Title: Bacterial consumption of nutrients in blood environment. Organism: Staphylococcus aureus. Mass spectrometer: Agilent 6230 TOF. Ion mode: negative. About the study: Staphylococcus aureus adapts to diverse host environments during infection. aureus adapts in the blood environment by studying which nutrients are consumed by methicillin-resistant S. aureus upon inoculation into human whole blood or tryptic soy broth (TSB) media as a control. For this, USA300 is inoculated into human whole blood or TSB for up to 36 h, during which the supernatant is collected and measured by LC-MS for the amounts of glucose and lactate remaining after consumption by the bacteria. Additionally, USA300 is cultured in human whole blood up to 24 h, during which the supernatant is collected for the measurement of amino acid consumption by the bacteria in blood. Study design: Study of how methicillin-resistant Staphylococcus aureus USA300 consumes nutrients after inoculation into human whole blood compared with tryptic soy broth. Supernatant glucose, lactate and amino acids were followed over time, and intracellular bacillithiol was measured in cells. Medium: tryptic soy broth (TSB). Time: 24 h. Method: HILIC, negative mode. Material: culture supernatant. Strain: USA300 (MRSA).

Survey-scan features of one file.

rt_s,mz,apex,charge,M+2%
320,428.114,7.4e3,-,-
320,670.229,7.4e3,1,-
320,534.254,7.2e3,1,-
320,224.065,6.0e3,-,-
320,738.216,5.7e3,1,-
321,278.075,7.5e3,-,-
321,346.063,5.2e3,-,-
322,996.821,3.8e4,1,-
322,827.356,8.5e3,2,-
322,963.331,6.7e3,2,-
323,1064.809,3.5e4,-,-
323,1132.796,3.0e4,-,-
323,690.878,2.7e4,-,-
323,826.853,2.4e4,1,-
323,894.840,2.2e4,1,-
323,962.828,2.0e4,1,-
323,1030.815,1.7e4,-,-
323,1166.790,1.6e4,-,-
323,1098.803,1.5e4,1,-
323,759.368,7.3e3,2,-
323,1065.310,7.0e3,-,-
324,793.361,9.1e3,-,-
324,210.087,8.0e3,-,-
324,997.322,6.8e3,2,-
325,1133.296,6.8e3,1,-
326,617.153,2.0e4,1,-
326,691.380,7.2e3,-,-
326,657.386,6.9e3,-,-
326,895.343,6.8e3,2,-
326,1099.304,6.8e3,-,-
327,685.141,8.0e3,1,-
327,753.129,5.8e3,1,-
328,861.850,9.4e3,-,-
329,685.866,6.1e3,-,-
329,753.853,5.4e3,-,-
330,923.830,5.2e3,1,-
331,1093.803,5.2e3,1,-
332,244.129,1.6e4,-,-
333,312.120,1.4e4,-,-
333,380.106,1.1e4,-,-
333,448.092,5.7e3,-,-
333,787.862,5.6e3,-,-
335,889.376,9.9e3,-,-
335,1127.332,7.3e3,-,-
335,1195.320,6.7e3,-,-
335,185.092,5.9e3,-,-
335,855.861,5.9e3,-,-
335,991.839,5.6e3,-,-
335,253.079,5.3e3,-,-
336,651.875,6.5e3,-,-
337,441.993,1.4e4,1,-
337,645.955,1.2e4,-,-
337,719.407,9.3e3,-,-
337,991.358,8.7e3,-,-
337,363.075,8.3e3,-,-
337,295.088,7.8e3,-,-
337,1161.325,7.3e3,-,-
337,379.126,5.5e3,-,-
338,295.140,3.7e4,1,-
338,102.055,2.1e4,1,-
338,306.017,2.0e4,-,-
338,781.930,1.5e4,-,-
338,238.931,1.4e4,-,-
338,855.382,1.3e4,-,-
338,577.967,1.1e4,-,-
338,957.363,1.1e4,-,-
338,1025.350,1.1e4,-,-
338,923.371,1.0e4,-,-
338,509.980,9.9e3,-,-
338,685.414,9.1e3,-,-
338,447.190,8.9e3,1,-
338,1053.879,8.9e3,-,-
338,1093.338,8.5e3,-,-
338,1189.854,8.5e3,-,-
338,1059.345,8.4e3,-,-
338,651.420,6.3e3,-,-
338,821.861,5.7e3,-,-
338,753.872,5.7e3,-,-
338,1025.834,5.6e3,-,-
338,345.120,5.6e3,-,-
339,374.005,1.7e4,-,-
339,713.942,1.3e4,-,-
339,306.918,1.3e4,-,-
339,849.917,1.2e4,-,-
339,917.904,1.2e4,-,-
339,821.389,1.0e4,-,-
339,787.395,9.9e3,-,-
339,985.893,9.6e3,-,-
339,220.071,9.5e3,-,-
339,753.401,9.4e3,-,-
339,1121.868,8.4e3,-,-
339,148.060,7.8e3,-,-
339,515.179,6.3e3,-,-
339,431.064,6.0e3,-,-
340,238.029,4.4e4,1,-
340,311.135,2.0e4,-,-
340,238.085,1.1e4,1,-
340,140.986,8.2e3,-,-
340,305.078,6.7e3,-,-
340,889.857,5.7e3,-,-
340,240.928,5.2e3,-,-
341,201.980,1.7e4,1,-
341,719.867,6.9e3,-,-
341,251.101,5.4e3,-,-
342,258.144,1.1e4,1,-
342,326.132,7.8e3,-,-
343,461.151,1.1e4,-,-
343,394.120,5.7e3,-,-
344,1059.801,6.2e3,-,-
346,1093.794,6.6e3,1,-
346,821.841,6.3e3,1,-
346,991.811,5.8e3,1,-
347,685.865,7.0e3,-,-
347,719.858,6.8e3,-,-
347,889.827,6.8e3,-,-
347,918.807,5.6e3,-,-
347,1195.778,5.2e3,1,-
348,787.846,6.7e3,-,-
348,923.823,6.7e3,-,-
348,1127.786,5.4e3,1,-
349,216.934,1.5e4,-,-
349,218.935,1.1e4,-,-
350,957.814,6.9e3,1,-
352,855.834,6.5e3,1,-
355,213.048,1.4e4,-,-
355,281.036,8.9e3,-,-
356,145.061,1.4e4,-,-
357,1120.325,5.3e3,-,-
358,219.097,9.2e3,-,-
359,270.144,6.8e3,-,-
359,1018.345,6.5e3,-,-
359,1188.313,5.2e3,-,-
360,950.356,7.0e3,-,-
360,753.853,6.8e3,-,-
361,712.399,7.4e3,-,-
361,984.350,6.1e3,-,-
361,1052.338,5.9e3,-,-
361,338.134,5.4e3,-,-
361,1154.320,5.4e3,-,-
362,571.161,6.9e3,-,-
363,1138.439,1.0e4,1,-
363,903.889,9.4e3,-,-
363,1107.850,6.7e3,-,-
363,916.362,6.6e3,-,-
364,359.989,1.1e4,-,-
364,1039.863,8.3e3,-,-
364,814.382,7.7e3,-,-
364,1175.834,6.5e3,1,-
364,549.167,5.4e3,-,-
365,503.171,1.9e4,-,-
365,699.926,1.1e4,1,-
365,631.939,8.4e3,-,-
365,563.952,7.2e3,-,-
365,678.406,6.3e3,-,-
365,580.259,5.9e3,1,-
366,427.977,7.1e3,-,-
367,199.069,3.8e4,-,-
367,88.040,3.4e4,-,-
367,295.140,3.2e4,1,-
367,435.188,1.6e4,1,-
367,335.045,8.8e3,-,-
367,157.024,8.8e3,-,-
367,971.876,8.1e3,-,-
367,780.387,7.5e3,-,-
367,746.394,7.3e3,-,-
367,882.369,6.6e3,-,-
367,118.050,6.5e3,-,-
367,617.877,5.8e3,-,-
367,403.032,5.7e3,-,-
367,583.883,5.3e3,-,-
368,136.982,1.6e4,-,-
368,835.901,1.2e4,1,-
368,267.059,8.7e3,-,-
368,186.038,6.5e3,-,-
368,609.557,6.5e3,1,-
369,495.964,5.2e3,-,-
370,311.135,2.4e4,-,-
370,292.001,1.7e4,-,-
370,187.964,1.6e4,-,-
370,767.914,1.4e4,-,-
370,104.953,1.1e4,-,-
370,464.087,8.0e3,-,-
370,651.871,7.4e3,-,-
371,328.112,2.8e4,1,-
371,65.999,1.3e4,-,-
371,551.319,9.7e3,-,-
371,848.374,7.1e3,-,-
371,716.842,6.0e3,-,-
372,782.831,1.1e4,-,-
372,140.986,1.1e4,-,-
372,850.819,7.9e3,1,-
372,521.326,7.5e3,-,-
372,306.156,6.3e3,-,-
373,396.100,1.8e4,-,-
373,345.120,9.3e3,-,-
373,403.162,7.9e3,-,-
373,648.854,6.0e3,-,-
373,173.019,5.4e3,-,-
373,338.178,5.2e3,-,-
374,134.046,1.7e4,-,-
